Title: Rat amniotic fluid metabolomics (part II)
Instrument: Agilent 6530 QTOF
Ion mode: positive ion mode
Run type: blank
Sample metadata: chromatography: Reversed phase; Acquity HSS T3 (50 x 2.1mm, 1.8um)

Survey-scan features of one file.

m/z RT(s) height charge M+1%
311.128 1192 5.8e3 - -
298.134 1192 3.9e3 - -
691.445 1193 1.6e4 1 46
597.332 1193 8.5e3 1 45
445.330 1193 5.9e3 1 38
519.312 1193 4.3e3 1 35
312.156 1193 4.0e3 - -
622.304 1193 3.9e3 - -
520.837 1194 6.0e3 2 63
463.342 1194 5.7e3 1 36
961.696 1194 4.0e3 1 63
624.318 1194 3.7e3 1 45
622.301 1194 3.6e3 - -
330.246 1196 1.2e4 1 22
332.331 1199 4.4e3 1 26
359.221 1200 4.2e3 1 30
319.222 1200 3.7e3 - -
140.994 1202 5.1e3 - -
399.181 1205 5.2e3 1 24
149.023 1205 1.4e4 - -
365.137 1205 1.3e4 1 24
249.185 1205 1.3e4 1 22
57.070 1205 3.8e3 - -
279.161 1206 2.0e4 1 21
358.134 1206 9.4e3 - -
246.008 1206 8.7e3 - -
144.017 1206 6.8e3 - -
71.086 1206 5.4e3 - -
317.109 1206 4.2e3 - -
204.981 1206 3.4e3 - -
335.221 1207 6.9e3 1 28
538.253 1207 3.9e3 1 31
801.666 1207 3.3e3 1 76
801.917 1207 7.2e3 2 52
802.166 1207 6.3e3 1 14
464.285 1208 4.0e3 - -
310.235 1209 5.6e3 - -
225.150 1210 3.8e3 - -
560.335 1210 3.3e3 1 32
371.220 1211 4.7e3 1 26
